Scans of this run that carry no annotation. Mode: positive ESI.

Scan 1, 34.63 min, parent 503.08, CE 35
<p m="184.84" h="19"/>
<p m="320.09" h="6"/>
<p m="340.90" h="100"/>
<p m="341.93" h="19"/>
<p m="357.88" h="5"/>
<p m="413.82" h="6"/>
<p m="456.99" h="5"/>
<p m="466.91" h="4"/>
<p m="485.00" h="14"/>

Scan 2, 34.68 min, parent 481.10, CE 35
<p m="318.95" h="100"/>
<p m="320.00" h="7"/>
<p m="439.90" h="4"/>

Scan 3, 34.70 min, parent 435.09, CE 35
<p m="287.01" h="7"/>
<p m="288.01" h="10"/>
<p m="302.95" h="100"/>
<p m="303.99" h="10"/>

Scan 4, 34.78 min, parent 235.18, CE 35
<p m="85.92" h="100"/>
<p m="86.94" h="6"/>

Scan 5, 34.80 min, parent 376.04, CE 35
<p m="307.83" h="100"/>
<p m="308.87" h="12"/>

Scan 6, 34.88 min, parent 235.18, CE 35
<p m="85.91" h="100"/>
<p m="86.95" h="5"/>

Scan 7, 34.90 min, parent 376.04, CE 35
<p m="307.91" h="100"/>
<p m="308.88" h="11"/>

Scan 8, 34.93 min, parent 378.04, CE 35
<p m="308.88" h="13"/>
<p m="309.88" h="100"/>
<p m="310.94" h="11"/>

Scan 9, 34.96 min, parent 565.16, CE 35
<p m="287.00" h="13"/>
<p m="418.92" h="9"/>
<p m="432.95" h="100"/>
<p m="433.93" h="9"/>

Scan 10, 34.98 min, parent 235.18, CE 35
<p m="85.89" h="100"/>
<p m="86.91" h="5"/>

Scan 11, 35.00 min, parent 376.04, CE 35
<p m="307.87" h="100"/>
<p m="308.87" h="12"/>

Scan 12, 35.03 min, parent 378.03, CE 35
<p m="308.91" h="15"/>
<p m="309.91" h="100"/>
<p m="310.91" h="10"/>

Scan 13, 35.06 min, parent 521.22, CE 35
<p m="201.02" h="4"/>
<p m="292.96" h="99"/>
<p m="326.92" h="6"/>
<p m="327.13" h="7"/>
<p m="466.88" h="4"/>
<p m="484.91" h="5"/>
<p m="502.12" h="4"/>
<p m="503.13" h="100"/>
<p m="504.13" h="9"/>

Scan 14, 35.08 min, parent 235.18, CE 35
<p m="85.95" h="100"/>
<p m="86.97" h="8"/>

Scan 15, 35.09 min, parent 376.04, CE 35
<p m="307.90" h="100"/>
<p m="308.83" h="12"/>

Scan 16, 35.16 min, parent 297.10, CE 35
<p m="146.92" h="100"/>
<p m="164.96" h="5"/>
<p m="279.01" h="23"/>

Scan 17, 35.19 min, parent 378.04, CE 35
<p m="308.96" h="13"/>
<p m="309.87" h="100"/>
<p m="310.91" h="13"/>

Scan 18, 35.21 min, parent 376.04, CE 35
<p m="307.87" h="100"/>
<p m="308.90" h="14"/>

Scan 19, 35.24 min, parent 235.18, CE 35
<p m="85.94" h="100"/>
<p m="86.87" h="6"/>

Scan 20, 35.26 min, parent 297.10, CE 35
<p m="146.91" h="100"/>
<p m="164.95" h="6"/>
<p m="279.01" h="24"/>

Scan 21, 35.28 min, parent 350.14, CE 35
<p m="101.96" h="16"/>
<p m="104.87" h="13"/>
<p m="126.90" h="20"/>
<p m="144.91" h="6"/>
<p m="186.78" h="5"/>
<p m="212.86" h="4"/>
<p m="230.91" h="39"/>
<p m="248.91" h="16"/>
<p m="257.89" h="6"/>
<p m="331.97" h="100"/>
<p m="332.87" h="10"/>

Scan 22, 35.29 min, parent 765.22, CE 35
<p m="251.12" h="10"/>
<p m="278.97" h="10"/>
<p m="279.19" h="11"/>
<p m="291.02" h="18"/>
<p m="311.05" h="77"/>
<p m="323.05" h="85"/>
<p m="325.08" h="22"/>
<p m="331.01" h="100"/>
<p m="332.02" h="24"/>
<p m="340.94" h="14"/>
<p m="352.97" h="11"/>
<p m="401.15" h="10"/>
<p m="419.04" h="11"/>
<p m="476.08" h="42"/>
<p m="477.08" h="50"/>
<p m="505.18" h="14"/>
<p m="522.90" h="23"/>
<p m="523.14" h="30"/>
<p m="540.95" h="38"/>
<p m="559.05" h="88"/>
<p m="559.90" h="10"/>
<p m="588.89" h="14"/>
<p m="589.12" h="12"/>
<p m="617.07" h="45"/>
<p m="618.14" h="17"/>
<p m="664.81" h="10"/>
<p m="706.08" h="18"/>
<p m="734.92" h="31"/>

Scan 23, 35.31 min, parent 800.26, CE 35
<p m="250.96" h="11"/>
<p m="279.02" h="15"/>
<p m="291.09" h="6"/>
<p m="311.01" h="73"/>
<p m="312.07" h="6"/>
<p m="323.05" h="33"/>
<p m="324.08" h="5"/>
<p m="325.05" h="15"/>
<p m="340.81" h="25"/>
<p m="502.85" h="10"/>
<p m="503.09" h="13"/>
<p m="503.95" h="6"/>
<p m="505.01" h="7"/>
<p m="522.93" h="14"/>
<p m="524.09" h="5"/>
<p m="540.76" h="14"/>
<p m="541.04" h="13"/>
<p m="541.27" h="13"/>
<p m="558.94" h="75"/>
<p m="559.96" h="10"/>
<p m="588.88" h="7"/>
<p m="717.07" h="5"/>
<p m="734.99" h="28"/>
<p m="763.92" h="4"/>
<p m="764.83" h="100"/>
<p m="765.62" h="11"/>
<p m="765.93" h="22"/>
<p m="782.46" h="5"/>

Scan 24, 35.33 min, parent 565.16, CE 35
<p m="286.95" h="11"/>
<p m="419.02" h="7"/>
<p m="432.96" h="100"/>
<p m="433.88" h="15"/>

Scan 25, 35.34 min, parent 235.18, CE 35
<p m="85.95" h="100"/>
<p m="86.90" h="5"/>

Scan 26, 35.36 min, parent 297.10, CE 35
<p m="146.96" h="100"/>
<p m="164.95" h="5"/>
<p m="279.01" h="23"/>

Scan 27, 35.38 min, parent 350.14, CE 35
<p m="101.91" h="16"/>
<p m="104.91" h="11"/>
<p m="126.91" h="19"/>
<p m="144.83" h="6"/>
<p m="186.90" h="5"/>
<p m="230.88" h="39"/>
<p m="248.92" h="20"/>
<p m="257.88" h="4"/>
<p m="258.08" h="4"/>
<p m="288.01" h="5"/>
<p m="313.90" h="4"/>
<p m="331.97" h="100"/>
<p m="332.91" h="8"/>

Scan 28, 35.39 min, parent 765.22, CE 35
<p m="251.15" h="8"/>
<p m="279.11" h="13"/>
<p m="291.09" h="18"/>
<p m="311.06" h="68"/>
<p m="323.07" h="100"/>
<p m="325.10" h="24"/>
<p m="330.95" h="25"/>
<p m="335.16" h="10"/>
<p m="340.91" h="19"/>
<p m="341.26" h="11"/>
<p m="347.17" h="7"/>
<p m="400.83" h="7"/>
<p m="401.09" h="10"/>
<p m="476.12" h="13"/>
<p m="476.91" h="12"/>
<p m="477.16" h="13"/>
<p m="505.02" h="15"/>
<p m="523.04" h="29"/>
<p m="529.13" h="7"/>
<p m="540.92" h="34"/>
<p m="541.13" h="36"/>
<p m="559.05" h="82"/>
<p m="588.92" h="12"/>
<p m="589.23" h="8"/>
<p m="617.00" h="12"/>
<p m="618.06" h="7"/>
<p m="684.68" h="11"/>
<p m="734.90" h="34"/>

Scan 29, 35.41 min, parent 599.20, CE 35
<p m="461.01" h="24"/>
<p m="478.96" h="12"/>
<p m="484.98" h="5"/>
<p m="514.92" h="4"/>
<p m="527.01" h="11"/>
<p m="544.99" h="9"/>
<p m="563.05" h="100"/>
<p m="564.07" h="10"/>
<p m="580.96" h="79"/>
<p m="582.01" h="7"/>

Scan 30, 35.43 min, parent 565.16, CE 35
<p m="286.95" h="12"/>
<p m="418.95" h="6"/>
<p m="432.94" h="100"/>
<p m="433.92" h="8"/>

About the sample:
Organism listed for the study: Lotus japonicus
MS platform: LTQ-FT (Thermo Fisher Scientific)
Sample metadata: tissue: stem; organism: Lotus japonicus; ecotype: B-129
Project: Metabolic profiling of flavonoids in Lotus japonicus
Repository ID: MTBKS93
